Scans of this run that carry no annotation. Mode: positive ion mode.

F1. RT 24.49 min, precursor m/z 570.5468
mz,intensity
67.037,20
68.992,23
70.945,25
83.026,24
85.039,17
86.059,13
87.035,16
89.117,19
104.092,20
111.082,18
121.057,13
184.075,47
226.277,28
369.724,13
382.670,13
383.161,17
404.386,15
424.728,18
425.253,17
425.682,22
459.288,25
459.701,14
460.333,100
460.757,35
515.214,14
516.325,89
519.160,13
537.511,15

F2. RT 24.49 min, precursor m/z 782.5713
mz,intensity
184.044,100
186.052,3
479.399,2
496.401,4
497.420,5
527.398,3

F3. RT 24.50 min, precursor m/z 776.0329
mz,intensity
184.063,29
356.728,31
384.835,70
400.001,18
401.071,11
426.766,100
441.705,44
468.447,13
468.888,79
472.784,16
483.820,38
509.772,11
510.783,74
511.133,59
511.840,14
514.834,61
515.660,13
526.911,27
536.886,11
542.914,63
543.278,16
551.881,11
552.973,48
564.644,11
578.896,60
591.891,22
606.026,78
716.021,74

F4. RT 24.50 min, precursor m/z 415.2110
mz,intensity
71.081,3
73.021,19
73.991,5
91.025,13
92.062,4
111.110,2
119.111,100
120.126,59
123.050,3
128.993,2
151.032,10
152.016,4
177.123,3
191.177,4
191.996,2
202.070,3
216.186,2
344.934,14
345.951,40

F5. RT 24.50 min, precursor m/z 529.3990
mz,intensity
86.111,4
102.103,6
104.116,72
184.075,100
257.992,2
473.351,3
511.353,22
529.399,77

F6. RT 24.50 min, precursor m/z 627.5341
mz,intensity
67.016,11
69.078,5
71.071,14
79.056,7
81.068,16
83.074,9
85.104,11
91.108,14
93.114,9
97.099,11
105.092,9
107.100,6
109.120,12
117.137,5
119.104,14
121.123,6
123.138,8
131.096,4
133.111,10
147.101,6
161.051,4
175.165,4
203.164,12
267.276,5
269.283,6
339.371,4
341.307,100
395.346,10

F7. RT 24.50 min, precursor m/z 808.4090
mz,intensity
86.919,27
97.866,6
100.076,8
126.065,7
183.936,100
339.344,3
496.434,3
504.397,7
522.367,12
526.380,6
625.604,4

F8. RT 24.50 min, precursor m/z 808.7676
mz,intensity
87.067,100
95.947,14
104.910,12
106.015,7
106.922,14
120.086,3
126.885,29
127.967,29
182.846,34
185.976,6
339.325,11
445.363,3
478.358,5
496.395,11
504.414,23
522.441,41
526.391,22
544.396,4
552.346,5
625.584,12

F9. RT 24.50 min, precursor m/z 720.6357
mz,intensity
86.120,8
104.109,3
184.007,100
264.276,11
537.664,6
661.622,2

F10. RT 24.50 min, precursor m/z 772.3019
mz,intensity
69.012,3
80.949,2
83.078,4
97.099,4
124.970,4
146.942,17
184.104,100
185.099,14
186.028,6
221.049,4
224.982,6
239.118,7
268.260,13
294.178,2
299.052,4
369.228,2
385.422,2
489.988,23
533.817,5
534.219,2
626.581,6
647.499,3
648.567,54
728.339,4

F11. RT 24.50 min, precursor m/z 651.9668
mz,intensity
183.933,20
355.983,11
373.024,9
382.808,31
398.279,17
398.709,9
399.761,23
400.338,11
425.691,34
426.080,32
440.483,19
441.128,10
454.874,9
467.682,37
468.042,27
481.710,12
482.228,11
482.837,36
509.593,12
509.931,67
510.260,18
524.676,24
525.023,41
542.679,9
551.799,83
552.159,100
556.582,14
584.076,24

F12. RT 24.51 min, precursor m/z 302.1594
mz,intensity
54.912,10
56.898,3
69.083,2
95.002,2
97.050,3
98.961,100
102.093,9
107.077,2
109.142,4
123.036,4
141.039,8
162.056,3
162.937,3
202.048,3
213.127,16

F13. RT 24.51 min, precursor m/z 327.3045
mz,intensity
56.975,25
58.999,5
66.938,8
71.008,9
81.057,8
83.075,6
85.030,10
95.045,12
97.057,5
98.998,100
105.028,7
109.108,11
121.041,5
123.054,5
145.010,7
150.936,5
151.969,7
153.026,25
171.167,5
173.115,9
174.989,13
187.229,5
215.049,9
228.179,10
229.198,10
233.030,48
250.959,10
309.091,10

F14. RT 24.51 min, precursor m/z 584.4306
mz,intensity
69.017,3
70.987,2
82.105,2
84.985,2
88.986,8
102.113,3
133.075,10
155.003,2
176.996,3
202.091,2
215.997,2
335.326,3
340.278,3
342.231,5
360.111,2
371.162,6
380.330,3
416.216,4
471.325,13
472.237,74
472.677,5
476.981,2
513.624,2
527.450,6
528.011,4
528.439,100
531.416,3
566.388,4

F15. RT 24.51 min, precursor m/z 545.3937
mz,intensity
81.081,10
86.048,3
95.087,7
104.059,40
105.113,3
107.068,2
109.106,7
119.049,2
120.939,3
135.144,3
149.099,2
184.058,100
185.103,16
355.205,3
356.407,5
384.411,3
489.476,4
527.391,7

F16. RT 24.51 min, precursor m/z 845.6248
mz,intensity
86.082,8
104.030,3
184.046,100
252.307,8
264.279,32
282.192,3
349.409,2
502.676,4
520.603,4
559.226,2
661.507,34

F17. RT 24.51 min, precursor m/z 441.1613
mz,intensity
54.930,3
56.932,3
67.006,3
69.024,5
71.028,4
83.065,3
97.060,3
99.021,100
101.063,4
109.058,5
111.035,11
123.105,5
127.158,5
129.046,3
135.070,5
153.083,5
158.965,11
181.098,11
198.921,6
247.213,3
265.032,3
315.027,3
341.221,4
352.098,25
352.412,14
356.654,5
381.134,5
385.255,11

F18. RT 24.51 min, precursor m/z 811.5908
mz,intensity
125.133,3
184.161,100
185.035,42
186.017,27
187.023,4

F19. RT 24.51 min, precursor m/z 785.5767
mz,intensity
125.082,2
184.123,100
185.040,38
186.023,27
187.037,3

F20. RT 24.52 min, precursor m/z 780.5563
mz,intensity
86.032,6
146.981,6
184.027,100
185.069,17
576.531,4
598.556,11
722.577,5

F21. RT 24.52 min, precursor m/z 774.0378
mz,intensity
73.033,20
184.063,83
221.079,27
225.083,52
226.010,22
239.188,32
240.136,27
240.877,19
295.216,18
298.975,31
300.997,40
314.389,23
315.136,22
355.140,36
424.887,30
439.752,35
466.892,77
467.431,24
470.758,20
481.675,18
508.760,85
512.509,33
512.948,27
540.959,24
577.013,54
604.091,100
650.390,29
714.133,91

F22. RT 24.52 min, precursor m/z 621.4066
mz,intensity
184.084,3
397.229,11
452.749,3
453.212,100
509.336,87
565.403,46

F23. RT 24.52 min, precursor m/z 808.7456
mz,intensity
95.979,17
98.936,21
100.986,3
105.955,8
106.888,18
127.867,35
140.009,2
183.026,100
185.938,6
339.321,15
445.345,3
478.329,3
496.428,7
504.359,30
522.494,56
526.397,28
544.334,6
552.367,4
625.641,14

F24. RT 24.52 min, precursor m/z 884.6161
mz,intensity
86.069,10
104.072,2
124.915,2
184.048,100
184.863,8
185.181,8
242.913,3
265.166,2
282.988,20
286.824,2
478.309,10
526.385,8
527.152,5
527.490,3
603.549,2
702.675,2
839.562,4

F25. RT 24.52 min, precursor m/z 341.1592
mz,intensity
57.029,23
68.996,10
71.099,19
73.003,100
74.912,3
80.987,11
82.924,4
85.049,11
91.108,96
97.043,6
99.042,77
111.061,4
123.051,5
137.095,3
177.064,3
199.108,2
214.128,2
225.092,3
228.173,2
246.967,3
253.002,3
269.076,3
285.190,3
299.127,4
323.078,4
324.921,22
325.344,10

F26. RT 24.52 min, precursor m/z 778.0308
mz,intensity
86.001,10
141.936,12
167.216,8
184.093,100
223.018,10
359.082,7
372.813,7
386.807,13
426.976,10
428.931,26
470.901,13
486.887,9
512.032,7
512.896,19
516.782,24
539.935,6
544.088,9
544.861,12
557.315,7
568.570,7
577.825,7
580.884,24
581.243,6
593.954,13
607.928,21
692.676,8
717.996,19
743.139,7

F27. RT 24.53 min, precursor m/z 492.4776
mz,intensity
74.069,4
80.982,4
85.049,4
102.022,17
123.079,3
149.019,3
236.221,100
252.072,3
254.266,19
264.292,50
307.106,3
363.213,9
392.773,3
419.198,6
462.401,2
474.543,6

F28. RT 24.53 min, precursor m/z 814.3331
mz,intensity
83.045,4
86.027,9
124.919,6
146.988,5
184.083,100
185.107,12
186.073,12
187.127,5
399.122,3
472.349,4
491.035,2
526.313,4
532.015,2
625.400,2
631.442,34
755.587,15

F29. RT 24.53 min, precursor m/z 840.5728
mz,intensity
86.072,15
104.019,4
125.106,3
146.962,4
184.028,89
210.027,4
214.987,4
221.809,3
237.267,3
241.927,3
257.964,5
283.921,3
373.286,9
403.123,3
531.172,6
539.474,5
550.472,3
555.562,3
556.384,100
556.982,9
611.531,10
613.471,3
627.260,3
657.484,8
735.175,3
763.318,3
781.432,16
794.562,6

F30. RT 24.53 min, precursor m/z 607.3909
mz,intensity
67.036,15
68.930,20
80.995,23
83.087,9
91.017,10
93.064,10
95.099,24
97.080,13
105.090,11
107.122,7
117.129,6
119.154,12
121.115,11
123.074,8
131.021,8
133.006,10
135.035,7
149.130,11
203.155,7
220.985,9
224.864,6
225.191,6
239.094,12
299.153,6
439.281,30
495.293,100
551.298,58
551.674,7

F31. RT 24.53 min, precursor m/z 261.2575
mz,intensity
54.918,24
56.973,34
71.043,48
81.015,34
87.056,17
93.097,25
94.992,55
107.078,45
109.148,32
113.039,36
113.875,18
121.039,35
123.053,24
130.959,25
133.167,18
135.119,44
145.026,22
149.063,100
159.037,36
159.977,31
162.980,57
173.122,19
175.148,20
191.027,20
205.215,25
216.006,20
219.119,66
243.186,49

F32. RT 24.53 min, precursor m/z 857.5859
mz,intensity
86.066,13
145.073,2
146.957,25
147.891,3
184.000,50
268.206,2
443.653,2
553.167,3
556.338,3
597.464,3
652.655,18
673.528,12
674.574,100
675.494,2
798.536,26

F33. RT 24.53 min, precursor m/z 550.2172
mz,intensity
149.126,12
167.063,7
184.123,10
221.050,17
222.083,19
223.056,24
224.032,13
225.000,18
226.063,13
227.108,12
239.043,33
239.989,26
241.082,20
296.036,6
297.064,14
300.239,10
300.977,9
301.986,12
311.195,7
356.730,61
370.154,8
371.106,8
372.036,13
384.808,100
426.823,57
469.005,33
510.992,19
535.403,7

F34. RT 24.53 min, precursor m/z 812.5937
mz,intensity
86.106,7
87.115,3
125.000,3
184.102,100
185.050,46
186.066,43
187.106,10

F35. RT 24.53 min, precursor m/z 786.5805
mz,intensity
125.063,2
184.106,100
185.054,39
186.065,37
187.083,8

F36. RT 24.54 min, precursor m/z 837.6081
mz,intensity
86.064,8
86.989,3
125.035,2
184.072,100
185.051,37
186.092,24
187.077,3
577.536,17

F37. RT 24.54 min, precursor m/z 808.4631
mz,intensity
97.954,3
98.866,2
184.002,100
339.312,2
504.380,5
522.425,9
526.376,4
625.600,2

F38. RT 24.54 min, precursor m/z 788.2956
mz,intensity
80.985,3
95.104,6
97.082,4
109.037,3
123.124,3
184.087,29
266.240,2
267.261,100
310.282,23
605.495,5
729.502,2

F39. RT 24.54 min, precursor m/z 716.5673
mz,intensity
86.110,4
125.004,3
184.073,100
185.003,3
264.257,39
272.253,3
469.758,2
506.564,5
512.023,4
518.504,19
520.597,4
536.630,6
579.895,3
607.086,3
698.452,3

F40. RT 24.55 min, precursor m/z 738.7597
mz,intensity
87.867,12
104.858,9
106.074,2
183.917,100
264.240,4
537.638,3
720.710,3

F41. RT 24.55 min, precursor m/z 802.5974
mz,intensity
146.950,21
184.046,25
185.061,3
313.280,5
489.297,3
599.551,10
621.554,100
745.489,29

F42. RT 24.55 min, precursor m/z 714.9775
mz,intensity
184.048,11
355.674,40
383.888,35
384.255,14
398.769,41
399.751,15
400.079,17
424.786,12
425.813,79
439.997,10
440.775,28
441.742,20
467.829,94
471.729,10
481.935,10
482.937,46
494.807,18
509.996,100
512.914,11
513.404,11
513.895,39
514.895,11
541.838,45
563.098,17
563.758,20
577.973,62
590.946,26
605.030,77

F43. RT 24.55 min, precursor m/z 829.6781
mz,intensity
86.068,11
146.933,8
184.131,100
185.079,8
185.949,3
283.977,4
624.846,2
645.491,4
646.568,33
647.117,3
770.485,8

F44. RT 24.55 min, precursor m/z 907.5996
mz,intensity
81.055,7
85.017,7
90.965,5
95.025,6
96.920,8
104.019,9
109.024,6
116.945,8
123.083,7
166.988,4
183.956,6
238.976,5
283.770,5
286.979,6
307.977,16
341.272,35
342.333,36
343.330,23
344.237,7
429.269,5
527.238,4
627.784,8
628.582,58
629.158,8
629.621,37
630.548,100
630.952,12
848.462,5

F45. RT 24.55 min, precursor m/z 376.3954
mz,intensity
81.096,36
83.021,8
95.083,43
96.070,8
97.129,8
109.078,37
119.053,10
121.105,18
123.155,19
133.106,15
135.087,54
147.037,100
149.149,32
161.147,95
163.164,12
175.170,34
189.138,19
200.201,9
201.072,13
203.194,21
215.248,22
217.210,11
226.180,10
229.151,15
243.213,27
257.185,17
266.304,25
280.313,21

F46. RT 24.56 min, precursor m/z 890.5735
mz,intensity
78.944,9
81.117,11
91.093,11
93.091,10
95.115,12
96.010,9
146.932,9
156.972,10
184.195,10
203.192,14
204.058,9
268.045,13
268.956,9
306.065,11
341.326,46
342.368,55
343.376,53
344.153,13
516.276,9
588.482,9
622.505,26
627.503,9
628.649,54
629.346,17
629.654,17
630.655,100
746.454,10
805.568,14

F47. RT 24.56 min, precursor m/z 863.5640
mz,intensity
80.991,5
83.049,3
95.017,9
97.091,4
109.016,3
121.084,4
135.134,3
149.011,3
184.108,14
185.178,3
264.081,7
265.280,12
339.299,3
520.725,4
603.557,100

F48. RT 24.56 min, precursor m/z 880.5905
mz,intensity
82.988,3
86.052,3
96.016,4
104.113,3
108.130,3
123.033,5
149.002,4
162.880,4
184.061,16
184.961,3
210.072,3
238.943,3
268.064,4
287.022,9
340.242,4
379.247,3
467.894,3
526.301,4
527.495,4
603.557,21
604.161,5
604.560,100
605.115,4
605.725,7
642.168,4
698.614,4
778.405,3
835.790,4

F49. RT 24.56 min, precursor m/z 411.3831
mz,intensity
56.989,15
67.038,100
68.995,4
70.957,20
81.087,10
83.018,4
85.108,58
94.989,39
97.055,4
99.085,7
107.089,3
109.090,5
113.039,81
121.123,3
131.109,19
139.062,2
147.167,3
165.192,5
175.086,3
177.230,3
215.122,4
327.115,15
350.911,3
355.226,10
355.949,3
369.122,6
376.214,8
393.387,5

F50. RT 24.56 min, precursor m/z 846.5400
mz,intensity
70.994,3
91.058,2
104.082,2
124.971,2
162.940,19
168.977,2
184.118,100
185.089,6
196.077,2
198.205,4
220.918,4
225.088,3
238.969,3
252.096,3
264.177,2
265.335,5
351.013,9
369.166,6
437.258,3
478.449,2
505.284,2
578.525,4
603.486,2
663.448,65
787.186,3
787.602,36

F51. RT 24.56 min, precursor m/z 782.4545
mz,intensity
98.112,3
183.179,7
183.919,100
313.304,2
478.448,4
496.421,9
526.398,4

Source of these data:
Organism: Homo sapiens
Instrument: Orbitrap Eclipse
Sample: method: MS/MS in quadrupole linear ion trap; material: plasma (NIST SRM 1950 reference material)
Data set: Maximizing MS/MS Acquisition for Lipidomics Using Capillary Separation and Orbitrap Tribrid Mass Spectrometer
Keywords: lipidomics, nanoLC, tribrid instrument
MassIVE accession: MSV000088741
